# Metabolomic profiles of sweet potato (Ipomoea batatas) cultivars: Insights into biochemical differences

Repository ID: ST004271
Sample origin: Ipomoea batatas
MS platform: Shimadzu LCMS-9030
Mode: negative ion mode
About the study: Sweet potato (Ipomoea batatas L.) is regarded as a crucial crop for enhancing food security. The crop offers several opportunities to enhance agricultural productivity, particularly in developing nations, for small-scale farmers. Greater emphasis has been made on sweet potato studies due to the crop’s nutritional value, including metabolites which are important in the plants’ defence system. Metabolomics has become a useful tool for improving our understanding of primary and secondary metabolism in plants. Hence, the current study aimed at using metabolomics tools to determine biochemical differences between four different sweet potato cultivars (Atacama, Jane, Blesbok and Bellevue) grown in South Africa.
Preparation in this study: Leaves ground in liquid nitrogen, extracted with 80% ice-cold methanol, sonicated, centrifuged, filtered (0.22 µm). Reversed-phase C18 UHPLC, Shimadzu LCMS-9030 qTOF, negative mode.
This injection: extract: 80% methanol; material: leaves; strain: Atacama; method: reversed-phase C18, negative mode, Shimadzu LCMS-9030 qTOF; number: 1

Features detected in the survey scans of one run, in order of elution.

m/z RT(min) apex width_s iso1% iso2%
559.8423 6.50 3.1e3 6 - -
560.0312 6.50 2.4e3 6 55 -
559.7808 6.50 2.4e3 5 108 -
561.0051 6.50 2.3e3 13 - -
277.1563 6.50 2.2e3 2 - -
559.7249 6.50 1.9e3 6 100 -
561.9765 6.50 1.7e3 7 50 26
562.0072 6.50 1.7e3 13 49 32
562.0691 6.50 1.6e3 4 - -
576.6817 6.50 1.6e3 2 - -
562.4625 6.50 1.3e3 7 - -
581.8971 6.50 1.2e3 10 - -
581.9297 6.50 1.1e3 12 - -
561.5512 6.50 1.1e3 4 - -
562.5015 6.50 1.0e3 6 - -
559.9291 6.50 2.8e3 5 - -
681.2345 6.50 2.6e3 17 44 -
560.1944 6.50 2.3e3 5 56 -
559.6665 6.50 1.9e3 4 117 -
560.5568 6.50 1.7e3 5 - -
637.2269 6.50 1.3e3 17 - -
559.7434 6.50 1.3e3 5 - -
611.2394 6.50 1.2e3 13 - -
559.8989 6.51 3.2e3 6 - -
559.9831 6.51 2.9e3 4 - -
560.1661 6.51 2.8e3 5 54 -
560.8413 6.51 2.7e3 6 56 -
575.0207 6.51 1.4e3 3 - -
562.4276 6.51 1.4e3 6 - -
593.1722 6.51 1.3e3 1 - -
635.2290 6.51 3.0e3 17 - -
560.9219 6.51 2.9e3 7 - -
576.9149 6.51 2.5e3 1 - -
310.1776 6.51 2.4e3 8 - -
560.9777 6.51 2.4e3 6 - -
560.3901 6.51 2.0e3 5 108 -
575.2570 6.51 2.0e3 6 - -
580.3978 6.51 2.0e3 11 - -
406.2604 6.51 1.6e3 6 - -
648.2605 6.51 1.3e3 16 - -
581.3908 6.51 1.2e3 10 - -
574.4085 6.51 1.2e3 5 - -
579.8725 6.52 3.2e3 3 - -
612.2258 6.52 3.2e3 16 - -
559.6934 6.52 2.2e3 6 - -
561.4023 6.52 1.7e3 6 - -
564.3305 6.52 1.4e3 1 - -
577.5145 6.52 1.4e3 4 - -
561.9479 6.52 1.3e3 7 - -
559.8820 6.52 1.1e3 1 - -
560.4757 6.52 1.0e3 1 - -
560.0830 6.52 2.3e3 5 - -
561.1065 6.52 1.9e3 4 - -
579.6223 6.52 1.3e3 4 - -
561.0362 6.52 2.6e3 13 - -
560.2469 6.52 1.8e3 5 112 -
574.5975 6.53 1.5e3 2 - -
561.2257 6.53 1.4e3 3 - -
562.9516 6.53 1.1e3 4 - -
576.1405 6.53 1.2e3 2 - -
569.2753 6.53 9.8e2 9 - -
580.1307 6.54 1.5e3 2 - -
562.0379 6.54 1.3e3 6 - -
725.2052 6.54 1.3e3 14 - -
574.1887 6.54 2.8e3 6 - -
561.5189 6.54 1.1e3 4 - -
560.8715 6.54 2.2e3 6 - -
724.2057 6.54 1.4e3 4 - -
556.2715 6.54 1.1e3 2 - -
627.2123 6.54 1.0e3 4 - -
561.0698 6.55 2.8e3 5 - -
576.1863 6.55 2.0e3 5 - -
561.8136 6.55 1.2e3 6 - -
654.2368 6.55 1.1e3 13 - -
560.6129 6.55 1.1e3 6 - -
698.2308 6.55 1.1e3 14 - -
575.1907 6.55 2.2e3 6 - -
574.3617 6.55 1.0e3 2 - -
726.3915 6.56 2.8e3 6 - -
564.3236 6.56 2.3e3 7 - -
792.3734 6.56 1.7e3 12 - -
572.2392 6.56 1.3e3 2 - -
774.3789 6.56 1.0e3 4 - -
737.2249 6.56 9.8e2 6 - -
579.8720 6.56 2.1e3 1 - -
559.2245 6.56 1.1e3 3 - -
790.3691 6.56 1.1e3 7 - -
776.3558 6.57 2.6e3 6 - -
823.4354 6.57 1.2e3 10 56 -
687.2328 6.57 2.8e3 6 71 43
777.3008 6.57 1.5e3 5 50 -
580.9736 6.57 1.4e3 1 - -
716.3553 6.58 3.2e3 6 - -
795.3128 6.58 2.9e3 13 - -
559.6448 6.58 1.2e3 3 - -
717.1877 6.58 1.1e3 19 - -
576.9051 6.58 1.6e3 2 - -
810.3309 6.58 1.1e3 5 - -
636.2323 6.58 9.9e2 14 - -
535.3138 6.59 2.0e3 6 38 -
580.9575 6.59 1.1e3 2 - -
724.2194 6.59 1.0e3 2 - -
773.3744 6.60 2.4e3 5 - -
136.8916 6.60 1.9e3 14 - -
793.4798 6.60 1.4e3 9 42 -
577.7230 6.60 1.3e3 2 - -
662.2660 6.61 1.5e3 8 - -
560.5282 6.61 1.3e3 4 - -
168.8360 6.61 1.2e3 16 - -
560.5025 6.61 1.1e3 5 - -
562.3941 6.61 1.2e3 3 - -
562.0933 6.61 9.8e2 2 - -
555.2731 6.62 2.6e3 12 - -
277.1608 6.62 2.3e3 2 - -
278.2210 6.62 2.2e3 14 - -
560.9509 6.62 2.0e3 7 95 -
559.7254 6.62 1.6e3 5 - -
561.4841 6.62 1.2e3 7 - -
551.4055 6.62 1.2e3 1 - -
550.2073 6.62 1.1e3 3 50 -
134.8944 6.62 4.2e3 24 - -
560.1664 6.62 2.3e3 4 - -
560.0826 6.62 2.3e3 4 - -
560.1943 6.62 2.1e3 5 - -
507.2642 6.62 2.0e3 7 - -
562.5387 6.62 1.2e3 3 - -
773.3361 6.62 1.0e3 2 - -
559.9296 6.63 2.9e3 4 - -
559.4973 6.63 2.7e3 5 63 -
559.7811 6.63 2.0e3 5 103 -
551.4378 6.63 1.1e3 2 - -
560.4754 6.63 1.1e3 2 - -
663.2766 6.63 1.0e3 6 - -
559.9520 6.63 2.4e3 4 - -
578.0964 6.63 2.1e3 3 - -
578.0640 6.63 1.7e3 1 - -
578.2349 6.63 1.6e3 1 - -
573.2467 6.63 1.5e3 8 - -
560.0321 6.63 2.4e3 3 - -
555.2806 6.63 1.9e3 2 - -
560.2260 6.63 1.3e3 5 - -
249.1503 6.63 1.3e3 5 - -
577.7108 6.64 2.3e3 1 - -
631.2424 6.64 2.0e3 10 - -
608.2308 6.64 1.5e3 9 60 -
561.8973 6.64 1.4e3 5 - -
559.6673 6.64 1.3e3 5 131 -
561.9244 6.64 1.2e3 6 - -
561.3677 6.64 9.8e2 12 - -
577.7725 6.64 1.6e3 2 - -
170.8331 6.64 1.6e3 27 - -
253.0930 6.64 1.3e3 6 - -
957.5379 6.64 1.7e3 5 - -
511.2095 6.64 9.8e2 7 - -
626.3037 6.65 2.3e3 14 - -
560.7810 6.65 1.5e3 7 - -
560.2469 6.65 1.4e3 6 - -
561.1403 6.65 1.3e3 4 - -
499.2692 6.65 2.6e3 7 28 -
559.1463 6.65 1.1e3 2 - -
277.1543 6.66 2.3e3 4 - -
958.5425 6.66 1.3e3 5 - -
561.8457 6.66 1.3e3 6 - -
354.2042 6.67 2.8e3 8 - -
560.0258 6.67 1.8e3 3 - -
559.6444 6.67 1.5e3 2 - -
355.1998 6.67 1.3e3 6 - -
560.4755 6.67 1.0e3 1 - -
578.1163 6.67 1.7e3 2 - -
578.1825 6.67 1.6e3 1 - -
577.0490 6.67 1.3e3 1 - -
760.3627 6.67 2.3e3 12 - -
697.3667 6.68 1.4e3 7 - -
499.2088 6.68 2.6e3 7 33 -
826.4890 6.68 2.4e3 4 36 -
945.5369 6.68 2.1e3 4 56 21
541.2706 6.68 1.0e3 8 - -
325.2181 6.68 1.0e3 7 - -
796.3156 6.69 1.5e3 13 - -
627.3019 6.69 2.0e3 6 58 -
825.4851 6.69 4.2e3 5 - -
659.2616 6.69 2.5e3 24 - -
577.1140 6.69 2.5e3 2 - -
419.2215 6.70 3.1e3 8 - -
555.2728 6.70 1.4e3 3 - -
697.2236 6.70 1.0e3 3 - -
989.5532 6.70 1.8e3 5 - -
559.9183 6.70 1.1e3 3 - -
559.8007 6.70 1.0e3 2 - -
627.2798 6.71 2.9e3 6 - -
614.2862 6.71 1.6e3 8 46 -
630.3039 6.71 1.6e3 8 - -
649.2680 6.71 1.5e3 12 - -
990.5582 6.72 1.4e3 4 - -
961.5325 6.72 1.3e3 4 56 -
587.2622 6.72 1.2e3 6 57 51
841.4791 6.72 1.2e3 5 - -
809.3290 6.72 2.2e3 8 - -
275.1690 6.72 1.5e3 8 - -
633.2659 6.72 1.3e3 5 - -
531.1467 6.72 1.1e3 10 - -
433.2284 6.73 2.9e3 8 - -
634.2486 6.73 1.6e3 6 - -
629.2285 6.73 3.7e3 6 50 -
313.1678 6.73 3.1e3 11 17 -
604.4630 6.73 3.0e3 54 - -
767.3708 6.73 2.6e3 5 40 -
702.3912 6.73 1.7e3 5 - -
544.2665 6.74 2.2e3 6 36 -
765.3685 6.74 1.2e3 5 - -
654.3808 6.74 2.3e3 5 - -
771.3128 6.74 2.5e3 5 48 -
785.3291 6.74 2.1e3 5 47 -
751.3519 6.75 3.9e3 5 39 11
735.3590 6.75 3.6e3 5 35 12
542.2517 6.75 1.8e3 7 37 -
749.3751 6.75 1.3e3 4 - -
577.2060 6.75 1.3e3 6 - -
576.2034 6.75 1.7e3 6 - -
576.3317 6.75 1.6e3 11 - -
692.3548 6.75 1.5e3 5 - -
753.3016 6.75 1.1e3 5 - -
828.4875 6.75 1.1e3 5 - -
965.5539 6.75 1.8e3 5 - -
574.2543 6.75 1.1e3 6 - -
596.2356 6.77 2.5e3 2 35 -
579.9993 6.77 1.3e3 1 - -
579.0570 6.77 1.1e3 2 - -
580.2000 6.78 1.2e3 2 - -
679.2104 6.78 1.2e3 7 - -
581.1965 6.78 1.1e3 2 - -
597.0074 6.78 1.5e3 5 - -
595.6748 6.78 1.4e3 3 - -
596.9128 6.78 1.3e3 2 - -
580.1725 6.79 3.7e3 2 27 -
595.8283 6.79 1.2e3 2 - -
596.1523 6.79 1.0e3 2 - -
579.7319 6.79 1.0e3 5 - -
648.2764 6.79 2.5e3 9 - -
580.0582 6.79 1.3e3 2 - -
678.2084 6.79 1.2e3 2 - -
596.8667 6.79 1.1e3 7 60 -
579.8859 6.79 1.1e3 2 - -
664.2811 6.79 3.2e3 9 - -
379.1570 6.79 1.5e3 10 32 -
697.2180 6.79 1.2e3 9 59 -
749.3925 6.80 1.7e3 6 - -
599.2998 6.80 1.3e3 13 - -
580.8917 6.80 1.2e3 2 - -
699.2492 6.80 2.5e3 8 51 -
580.1398 6.80 1.6e3 2 54 -
596.2204 6.80 1.0e3 2 - -
463.2475 6.81 2.4e3 10 37 -
580.1950 6.81 1.5e3 1 - -
580.9206 6.81 1.3e3 1 - -
869.3756 6.81 1.3e3 12 - -
828.4974 6.81 1.1e3 4 - -
581.9949 6.81 1.0e3 3 - -
695.2154 6.81 3.1e3 8 - -
665.2808 6.81 1.4e3 13 - -
694.2089 6.81 1.3e3 8 - -
279.2331 6.81 1.6e3 10 - -
731.2657 6.81 1.5e3 7 38 -
172.8306 6.81 1.3e3 28 - -
627.3158 6.82 1.6e3 5 - -
579.8764 6.82 1.5e3 2 - -
579.0532 6.82 1.3e3 1 - -
605.4665 6.82 1.3e3 28 - -
596.9197 6.82 9.9e2 3 - -
597.1012 6.82 1.3e3 11 - -
715.2515 6.82 2.4e3 8 - -
596.9498 6.82 1.1e3 8 - -
613.3000 6.83 3.6e3 6 51 -
611.3217 6.83 2.0e3 5 36 -
595.7943 6.83 1.4e3 3 - -
827.5001 6.83 1.3e3 3 - -
515.3237 6.83 3.3e3 6 34 -
683.2497 6.83 1.3e3 9 - -
614.2406 6.83 1.2e3 7 - -
597.0666 6.83 1.1e3 3 - -
578.3217 6.83 1.0e3 4 - -
596.0552 6.83 1.0e3 3 - -
595.2095 6.83 2.0e3 4 - -
653.2482 6.83 1.5e3 7 - -
596.9793 6.83 1.0e3 5 47 -
441.2537 6.84 4.5e3 7 - -
615.2482 6.84 2.0e3 5 53 -
562.9403 6.84 1.2e3 3 - -
579.8320 6.84 1.0e3 2 - -
595.4694 6.85 1.3e3 3 64 -
596.1844 6.85 1.1e3 2 - -
596.4548 6.85 1.0e3 3 - -
597.4464 6.85 9.8e2 4 - -
567.2864 6.86 2.2e3 7 - -
442.2570 6.86 1.3e3 9 - -
580.1140 6.87 1.7e3 1 - -
595.1821 6.87 3.0e3 1 - -
595.1471 6.87 2.2e3 2 55 -
580.0543 6.87 1.5e3 2 - -
580.2430 6.87 1.5e3 4 - -
580.8419 6.87 1.0e3 2 - -
595.4646 6.87 1.2e3 2 - -
439.2475 6.88 3.6e3 7 - -
323.1904 6.88 2.1e3 6 25 -
596.2441 6.88 1.9e3 4 - -
580.1449 6.88 1.3e3 2 - -
604.2353 6.88 1.1e3 5 - -
637.2569 6.88 1.7e3 2 - -
573.2911 6.88 1.7e3 4 43 -
507.3104 6.88 1.2e3 2 - -
395.2213 6.88 1.1e3 6 - -
545.2701 6.88 1.3e3 4 - -
636.2623 6.89 2.5e3 4 48 -
596.2344 6.89 2.3e3 3 - -
574.2547 6.89 1.4e3 5 - -
440.2516 6.89 1.0e3 3 - -
554.3020 6.90 4.2e3 8 - -
485.2795 6.90 2.5e3 7 - -
600.3083 6.90 2.3e3 5 34 -
605.2299 6.90 2.0e3 4 - -
544.2665 6.90 3.8e3 4 - -
616.3012 6.90 2.7e3 4 31 -
632.3194 6.90 2.3e3 4 36 -
581.1072 6.90 1.5e3 3 - -
606.2353 6.90 1.3e3 2 - -
665.2662 6.90 1.0e3 1 - -
715.3692 6.90 2.5e3 3 54 50
995.6132 6.90 2.1e3 4 52 -
679.3921 6.90 1.6e3 3 43 -
650.2780 6.90 1.2e3 3 - -
777.3681 6.90 1.1e3 4 - -
761.3758 6.91 1.1e3 3 - -
445.1215 6.91 1.7e3 2 - -
575.2606 6.91 1.3e3 5 - -
944.5054 6.92 2.3e3 4 58 -
580.1317 6.92 2.1e3 4 39 -
479.2889 6.92 1.2e3 8 - -
613.1505 6.92 1.2e3 13 - -
951.5485 6.92 3.4e3 4 62 -
579.1046 6.92 2.1e3 8 - -
961.5680 6.93 4.3e3 4 57 24
922.5239 6.93 3.8e3 5 - -
975.5473 6.93 2.1e3 3 56 -
443.4721 6.93 1.1e3 2 - -
565.1921 6.93 2.4e3 16 - -
446.9716 6.93 1.6e3 11 - -
443.1519 6.93 1.2e3 1 - -
975.4980 6.93 9.9e2 3 - -
446.6981 6.93 3.4e3 9 - -
950.4884 6.93 3.1e3 7 - -
445.6219 6.93 2.5e3 1 - -
447.0691 6.93 2.2e3 9 - -
962.3689 6.93 1.8e3 10 - -
447.4977 6.93 1.3e3 10 - -
953.5182 6.93 1.1e3 4 - -
446.6725 6.94 3.2e3 10 - -
958.5458 6.94 2.4e3 4 - -
923.5229 6.94 2.1e3 5 - -
575.1951 6.94 1.6e3 6 - -
503.1957 6.94 1.6e3 14 - -
448.0812 6.94 1.3e3 10 - -
578.2074 6.94 1.3e3 8 - -
475.2632 6.94 1.1e3 9 - -
529.1992 6.94 1.0e3 9 - -
597.1772 6.94 1.0e3 9 - -
586.1649 6.94 4.2e3 13 42 21
446.1728 6.94 3.3e3 8 - -
953.5435 6.94 1.4e3 2 - -
447.1230 6.94 1.4e3 7 - -
985.5065 6.94 1.4e3 6 - -
799.3325 6.94 1.2e3 9 48 -
443.6474 6.94 1.1e3 1 - -
446.0229 6.95 4.4e3 8 - -
445.8534 6.95 3.6e3 7 - -
447.6395 6.95 1.9e3 11 - -
446.3735 6.95 1.7e3 2 - -
447.1460 6.95 1.7e3 10 - -
481.8022 6.95 1.4e3 3 - -
593.1683 6.95 1.3e3 13 - -
481.6383 6.95 1.2e3 2 - -
557.2286 6.95 1.1e3 2 - -
482.7506 6.95 1.0e3 6 - -
445.9481 6.95 3.9e3 8 34 -
446.5719 6.95 2.8e3 9 - -
446.4223 6.95 2.6e3 8 - -
966.5773 6.95 2.4e3 5 - -
961.3656 6.95 2.3e3 10 - -
959.5509 6.95 1.8e3 5 43 -
986.4045 6.95 1.2e3 8 - -
981.4481 6.95 1.1e3 2 - -
446.1981 6.95 4.2e3 9 - -
446.8037 6.95 2.3e3 11 44 -
446.5470 6.95 2.0e3 10 - -
447.6100 6.95 1.8e3 11 91 -
894.4916 6.95 1.8e3 6 - -
447.7337 6.95 1.7e3 4 40 -
448.0137 6.95 1.4e3 10 - -
449.2547 6.95 1.0e3 12 - -
963.5250 6.96 4.0e3 6 - -
445.9014 6.96 3.7e3 9 - -
